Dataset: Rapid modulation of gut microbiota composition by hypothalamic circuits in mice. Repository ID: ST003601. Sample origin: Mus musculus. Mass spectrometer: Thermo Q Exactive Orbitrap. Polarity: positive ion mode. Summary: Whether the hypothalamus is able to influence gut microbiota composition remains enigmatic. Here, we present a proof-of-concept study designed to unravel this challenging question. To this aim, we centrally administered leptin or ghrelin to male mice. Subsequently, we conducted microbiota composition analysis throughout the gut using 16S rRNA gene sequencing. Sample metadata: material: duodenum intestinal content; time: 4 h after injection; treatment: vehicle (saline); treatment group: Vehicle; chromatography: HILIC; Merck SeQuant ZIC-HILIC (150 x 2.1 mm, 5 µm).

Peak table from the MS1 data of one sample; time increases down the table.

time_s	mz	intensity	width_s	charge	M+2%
1203	230.9149	3.2e4	70	-	-
1203	145.0971	3.1e4	51	-	-
1203	181.0144	2.9e4	86	-	-
1206	104.0706	1.1e6	51	-	-
1206	124.1000	1.1e6	13	-	-
1206	107.9669	1.0e6	115	-	-
1206	188.1757	7.6e5	16	1	-
1206	86.0964	6.5e5	19	-	-
1206	150.0760	2.7e5	13	-	-
1206	123.9408	2.2e5	112	-	-
1206	142.9480	1.2e5	128	-	-
1206	138.1157	1.1e5	19	-	-
1206	103.1230	1.1e5	16	-	-
1206	218.9810	3.7e4	32	-	-
1206	182.1540	3.1e4	77	-	-
1206	174.1125	2.9e4	67	-	-
1209	141.1135	5.0e5	48	-	-
1209	114.0696	2.6e5	42	1	9
1209	158.0925	3.2e4	42	-	-
1209	355.2837	2.8e4	45	-	-
1212	123.0553	1.1e6	237	-	-
1212	61.0399	6.3e5	35	-	-
1212	91.0583	5.8e5	19	1	-
1212	94.0621	3.2e5	19	-	-
1212	91.0520	1.1e5	22	-	-
1212	102.0662	1.1e5	13	-	-
1212	74.0713	9.6e4	54	-	-
1212	114.0554	8.3e4	61	-	-
1212	164.0918	6.9e4	42	-	-
1212	132.0032	3.4e4	29	-	-
1212	95.0563	3.3e4	193	-	-
1212	420.3100	3.3e4	77	-	-
1212	130.0974	3.2e4	67	-	-
1212	158.1540	2.9e4	106	-	-
1212	189.1022	2.9e4	138	-	-
1212	307.2822	2.8e4	109	-	-
1215	83.0809	1.4e5	26	-	-
1215	181.9882	1.0e5	45	-	-
1215	114.0989	9.6e4	96	-	-
1215	196.0038	3.3e4	19	-	-
1215	107.0604	3.0e4	99	-	-
1219	83.0662	6.5e4	29	-	-
1219	83.0678	2.8e4	13	-	-
1222	159.1492	1.1e5	16	-	-
1225	174.1599	3.0e4	16	-	-
1228	111.0554	5.1e5	80	-	-
1228	184.0029	2.8e5	51	-	-
1228	102.0339	1.6e5	35	-	-
1228	186.0073	9.3e4	38	-	-
1228	139.0178	7.3e4	48	-	-
1228	207.9892	5.5e4	45	-	-
1228	142.0975	5.0e4	209	-	-
1228	255.9438	3.4e4	19	-	-
1228	226.0328	2.9e4	22	-	-
1228	224.9712	2.8e4	32	-	-
1228	168.0098	2.8e4	32	-	-
1228	200.0342	2.8e4	26	-	-
1231	181.0284	6.5e5	42	1	-
1231	125.9859	2.6e5	42	-	-
1231	193.9737	2.6e5	45	-	-
1231	118.0662	1.5e5	42	-	-
1231	227.0338	1.1e5	45	-	-
1231	186.0186	9.3e4	58	-	-
1231	210.9637	9.3e4	51	-	-
1231	296.9705	6.6e4	38	-	-
1231	171.0056	6.4e4	35	-	-
1231	213.0182	6.4e4	38	-	-
1231	313.9605	5.3e4	35	-	-
1231	220.9345	5.2e4	58	-	-
1231	142.9760	3.3e4	26	-	-
1231	222.9984	3.3e4	61	-	-
1235	122.5471	1.0e5	42	-	-
1235	140.0015	7.2e4	35	-	-
1235	129.1385	5.2e4	19	-	-
1235	200.0230	3.6e4	42	-	-
1238	312.9426	5.9e4	45	-	-
1238	203.0087	5.5e4	51	-	-
1238	227.9539	3.8e4	61	-	-
1238	183.9449	3.6e4	42	-	-
1238	75.0571	2.8e4	177	-	-
1241	244.0351	4.2e4	74	-	-
1244	79.9898	5.2e5	35	-	-
1244	208.0393	3.6e5	45	-	-
1244	225.0294	3.0e5	68	-	-
1244	110.0600	1.1e5	369	-	-
1244	268.9803	7.8e4	87	-	-
1244	251.9900	6.1e4	45	-	-
1244	222.0549	4.6e4	45	-	-
1244	390.2996	3.0e4	167	-	-
1248	155.0926	4.2e4	19	-	-
1248	237.9245	3.0e4	51	-	-
1254	139.1190	1.3e6	19	-	-
1254	104.0706	1.2e6	90	-	-
1254	83.0812	1.2e5	29	-	-
1254	114.0997	9.5e4	45	-	-
1254	121.0841	6.9e4	19	-	-
1254	138.1157	5.3e4	29	-	-
1254	77.0427	4.6e4	45	-	-
1254	134.1061	4.2e4	52	-	-
1254	180.0873	4.1e4	106	-	-
1254	658.5391	3.4e4	292	-	-
1254	211.1076	3.4e4	23	-	-
1254	374.3261	3.3e4	125	-	-
1254	87.0441	3.3e4	26	-	-
1264	663.5747	3.3e4	32	-	-
1267	118.0663	1.1e5	19	-	-
1267	426.3207	5.8e4	32	-	-
1267	115.0725	3.9e4	45	-	-
1267	227.1388	3.5e4	52	-	-
1267	202.1801	3.0e4	23	-	-
1270	175.1075	1.1e5	29	-	-
1270	114.0337	9.0e4	97	-	-
1270	348.3104	5.6e4	578	-	-
1270	231.1701	5.3e4	23	-	-
1270	213.1232	5.1e4	61	-	-
1270	114.0741	4.6e4	157	-	-
1270	123.0997	4.4e4	183	-	-
1270	295.2264	3.7e4	52	-	-
1270	192.0766	3.5e4	16	-	-
1270	166.0724	3.4e4	112	-	-
1270	292.2266	3.2e4	49	-	-
1270	140.1069	3.1e4	261	-	-
1270	172.0967	3.1e4	289	-	-
1270	264.1200	3.1e4	52	-	-
1270	208.1331	2.8e4	109	-	-
1270	112.0393	2.8e4	42	-	-
1273	130.1591	8.6e5	161	-	-
1273	79.9898	5.7e5	19	-	-
1273	141.1134	5.2e5	68	-	-
1273	83.0577	3.5e5	26	-	-
1277	105.1104	3.1e4	32	-	-
1277	326.3049	2.9e4	36	-	-
1283	294.2271	3.2e4	52	-	-
1286	130.0974	2.8e4	158	-	-
1290	150.0583	9.2e5	23	-	-
1290	114.0622	2.5e5	122	-	-
1290	144.1383	2.9e4	177	-	-
1306	72.0809	1.2e6	26	1	-
1306	88.0757	9.2e5	58	-	-
1306	82.0481	5.8e5	135	-	-
1306	61.0399	2.7e5	99	-	-
1306	172.1524	4.3e4	572	-	-
1306	158.1539	2.9e4	64	-	-
1309	79.9898	5.7e5	36	-	-
1309	250.9723	3.7e4	103	-	-
1309	159.1240	3.0e4	45	-	-
1312	200.9965	3.0e4	93	-	-
1315	217.1546	7.0e4	10	-	-
1315	150.0775	6.1e4	138	-	-
1315	330.2786	3.0e4	110	-	-
1319	149.0710	3.0e4	138	-	-
1319	132.1070	2.9e4	64	-	-
1322	173.0434	3.8e4	112	-	-
1322	122.5471	3.6e4	26	-	-
1322	441.3399	3.1e4	135	-	-
1325	79.9898	5.6e5	26	-	-
1325	83.0398	1.3e5	61	-	-
1325	142.9480	1.0e5	411	-	-
1325	636.5548	5.3e4	556	-	-
1325	639.5743	4.1e4	401	-	-
1325	195.0054	3.7e4	145	-	-
1325	663.5736	3.0e4	90	-	-
1325	506.4925	2.8e4	216	-	-
1325	355.2836	2.8e4	32	-	-
1328	150.0583	8.3e5	45	-	-
1328	199.1078	5.0e4	116	-	-
1328	138.0549	4.0e4	372	-	-
1328	295.2264	3.6e4	138	-	-
1328	212.1029	3.4e4	228	-	-
1328	214.1185	3.2e4	434	-	-
1328	202.1801	2.8e4	70	-	-
1331	144.9821	1.2e6	132	-	-
1331	130.1590	8.4e5	22	-	-
1331	209.9459	1.3e5	325	-	-
1331	154.9901	5.8e4	318	-	-
1331	396.3105	4.9e4	334	-	-
1331	174.9533	2.9e4	106	-	-
1335	141.1134	4.9e5	99	-	-
1335	114.0912	1.6e5	498	-	-
1335	90.0943	4.3e4	48	-	-
1335	115.0726	3.1e4	68	-	-
1341	218.9810	3.4e4	115	-	-
1341	174.1349	3.0e4	13	-	-
1344	83.0580	3.0e5	90	-	-
1344	223.9615	3.8e4	170	-	-
1344	161.1283	3.0e4	35	-	-
1351	215.9798	3.3e4	99	-	-
1357	150.0583	1.1e6	13	-	-
1357	79.9898	5.1e5	22	-	-
1357	83.0803	1.3e5	74	-	-
1357	121.0841	6.0e4	32	-	-
1357	213.1232	5.3e4	74	-	-
1357	123.0916	3.9e4	452	-	-
1357	135.0916	3.2e4	206	-	-
1357	224.1279	3.1e4	25	-	-
1357	134.1061	2.9e4	26	-	-
1360	355.3396	4.7e4	96	-	-
1360	115.0726	3.2e4	218	-	-
1360	164.0918	3.0e4	38	-	-
1360	232.9118	2.8e4	61	-	-
